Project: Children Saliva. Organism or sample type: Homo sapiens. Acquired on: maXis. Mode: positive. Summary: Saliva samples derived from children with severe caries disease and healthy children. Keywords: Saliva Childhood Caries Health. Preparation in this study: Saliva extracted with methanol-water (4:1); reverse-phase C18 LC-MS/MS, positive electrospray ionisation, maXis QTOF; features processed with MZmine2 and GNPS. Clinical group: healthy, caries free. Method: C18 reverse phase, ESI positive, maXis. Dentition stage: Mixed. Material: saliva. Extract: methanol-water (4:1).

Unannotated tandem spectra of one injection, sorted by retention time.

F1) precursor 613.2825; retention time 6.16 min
> 279.150 <260>
> 297.234 <210>
> 318.049 <162>
> 318.971 <193>
> 335.128 <999>
> 335.230 <286>
> 341.115 <179>
> 398.176 <172>
> 547.053 <165>
> 559.245 <160>

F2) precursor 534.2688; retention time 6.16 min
> 168.026 <254>
> 187.026 <375>
> 215.126 <188>
> 256.123 <271>
> 266.097 <249>
> 299.894 <175>
> 424.042 <167>
> 463.670 <208>
> 487.830 <172>
> 534.272 <999>

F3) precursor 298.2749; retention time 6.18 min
> 137.131 <268>
> 139.111 <253>
> 143.109 <303>
> 161.131 <240>
> 165.162 <300>
> 189.165 <245>
> 263.239 <999>
> 280.226 <238>
> 280.266 <606>
> 281.057 <315>

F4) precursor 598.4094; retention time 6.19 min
> 257.068 <285>
> 301.143 <591>
> 302.145 <520>
> 317.122 <313>
> 319.220 <724>
> 320.257 <999>
> 321.246 <306>
> 321.270 <330>
> 322.246 <418>
> 571.553 <285>

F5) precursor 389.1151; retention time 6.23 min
> 141.141 <249>
> 167.053 <481>
> 225.044 <819>
> 226.048 <252>
> 279.230 <304>
> 281.054 <246>
> 299.256 <421>
> 329.177 <304>
> 355.281 <999>
> 356.297 <479>

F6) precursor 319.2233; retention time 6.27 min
> 82.945 <999>
> 134.933 <462>
> 199.980 <250>
> 223.058 <936>
> 258.063 <699>
> 317.229 <662>
> 317.258 <837>

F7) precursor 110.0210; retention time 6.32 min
> 88.022 <228>
> 90.508 <302>
> 98.511 <999>
> 99.013 <284>
> 99.509 <183>

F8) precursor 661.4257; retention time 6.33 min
> 87.045 <891>
> 133.082 <658>
> 177.107 <687>
> 283.153 <429>
> 291.235 <849>
> 359.215 <662>
> 650.910 <433>
> 658.914 <612>
> 659.441 <999>
> 659.919 <670>

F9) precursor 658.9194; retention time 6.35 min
> 177.113 <999>
> 188.102 <664>
> 291.236 <789>
> 333.716 <657>
> 365.301 <552>
> 366.311 <545>
> 385.236 <900>
> 421.125 <644>
> 650.414 <545>
> 656.429 <558>

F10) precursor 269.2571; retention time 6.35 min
> 83.099 <189>
> 137.136 <322>
> 188.879 <224>
> 208.094 <67>
> 209.077 <250>
> 226.251 <999>
> 227.254 <357>
> 251.199 <221>
> 269.254 <546>

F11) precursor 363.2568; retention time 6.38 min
> 89.063 <151>
> 105.037 <631>
> 120.994 <386>
> 159.075 <173>
> 167.172 <122>
> 195.070 <130>
> 291.229 <133>
> 307.256 <138>
> 345.248 <726>
> 363.252 <999>

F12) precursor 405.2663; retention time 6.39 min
> 97.065 <775>
> 102.984 <385>
> 115.073 <392>
> 147.049 <529>
> 163.076 <192>
> 165.053 <176>
> 183.040 <345>
> 387.258 <533>
> 388.261 <301>
> 405.263 <999>

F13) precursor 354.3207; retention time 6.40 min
> 165.094 <253>
> 184.988 <346>
> 227.133 <443>
> 305.235 <373>
> 313.291 <519>
> 315.193 <266>
> 317.202 <246>
> 331.299 <286>
> 332.301 <440>
> 354.321 <999>

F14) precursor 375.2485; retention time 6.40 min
> 186.920 <125>
> 196.129 <203>
> 223.049 <161>
> 246.999 <125>
> 311.287 <115>
> 313.200 <229>
> 355.279 <130>
> 373.184 <124>
> 373.228 <150>
> 375.250 <999>

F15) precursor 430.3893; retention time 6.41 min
> 101.077 <106>
> 188.043 <126>
> 237.961 <139>
> 263.074 <89>
> 297.281 <88>
> 311.298 <999>
> 312.296 <176>
> 313.299 <111>
> 355.214 <111>
> 430.393 <949>

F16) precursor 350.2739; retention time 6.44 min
> 119.017 <150>
> 121.011 <59>
> 127.150 <84>
> 165.016 <61>
> 170.188 <100>
> 241.203 <124>
> 242.210 <176>
> 247.204 <72>
> 298.031 <84>
> 305.215 <999>

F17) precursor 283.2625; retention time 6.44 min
> 93.069 <811>
> 124.037 <391>
> 151.151 <452>
> 153.122 <344>
> 157.124 <344>
> 185.162 <533>
> 195.166 <452>
> 226.103 <457>
> 236.274 <353>
> 265.249 <999>

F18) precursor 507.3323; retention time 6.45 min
> 87.080 <74>
> 89.061 <81>
> 198.860 <56>
> 327.268 <54>
> 335.775 <57>
> 446.281 <57>
> 479.292 <51>
> 504.283 <69>
> 505.203 <63>
> 507.330 <999>

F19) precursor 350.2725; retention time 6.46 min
> 119.017 <216>
> 165.021 <999>
> 169.194 <182>
> 177.080 <135>
> 242.220 <164>
> 283.315 <152>
> 295.857 <117>
> 305.221 <805>
> 306.218 <174>
> 332.051 <127>

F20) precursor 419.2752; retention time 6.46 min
> 161.033 <100>
> 205.115 <100>
> 224.971 <108>
> 225.985 <152>
> 293.139 <94>
> 341.276 <223>
> 379.312 <110>
> 401.266 <117>
> 417.325 <95>
> 419.276 <999>

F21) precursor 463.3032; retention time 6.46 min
> 118.089 <154>
> 124.093 <137>
> 197.133 <137>
> 321.251 <134>
> 337.186 <137>
> 349.179 <143>
> 350.720 <185>
> 390.379 <145>
> 431.045 <132>
> 463.301 <999>

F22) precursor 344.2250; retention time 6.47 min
> 85.100 <423>
> 99.117 <371>
> 104.999 <467>
> 106.001 <238>
> 113.130 <240>
> 123.011 <160>
> 158.026 <999>
> 169.197 <368>
> 241.221 <542>
> 344.229 <517>

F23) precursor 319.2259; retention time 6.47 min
> 111.111 <999>
> 196.859 <573>
> 279.129 <258>
> 299.984 <146>
> 301.887 <168>
> 302.062 <124>

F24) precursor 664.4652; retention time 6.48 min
> 250.119 <85>
> 261.219 <79>
> 271.157 <78>
> 313.177 <245>
> 319.222 <416>
> 321.246 <105>
> 366.207 <999>
> 367.213 <251>
> 369.208 <844>
> 370.210 <195>

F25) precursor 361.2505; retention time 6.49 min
> 105.000 <999>
> 111.110 <235>
> 163.044 <286>
> 176.031 <250>
> 195.130 <230>
> 273.141 <395>
> 291.201 <266>
> 300.260 <422>
> 322.032 <283>
> 344.221 <534>

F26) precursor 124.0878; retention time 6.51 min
> 123.044 <123>
> 124.037 <139>
> 124.085 <999>

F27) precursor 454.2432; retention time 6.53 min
> 173.005 <106>
> 251.021 <103>
> 268.036 <195>
> 269.047 <117>
> 282.288 <91>
> 286.057 <679>
> 287.057 <272>
> 369.166 <99>
> 371.161 <94>
> 454.240 <999>

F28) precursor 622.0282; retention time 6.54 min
> 188.015 <45>
> 269.944 <85>
> 270.941 <45>
> 290.939 <57>
> 321.234 <121>
> 373.213 <50>
> 393.970 <110>
> 619.429 <136>
> 620.444 <106>
> 622.028 <999>

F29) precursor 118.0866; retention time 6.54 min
> 95.017 <129>
> 118.085 <999>

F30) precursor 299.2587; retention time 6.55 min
> 97.098 <790>
> 109.099 <747>
> 113.098 <999>
> 134.101 <843>
> 138.135 <764>
> 165.129 <747>
> 257.244 <921>
> 274.894 <739>
> 281.246 <912>
> 283.271 <894>
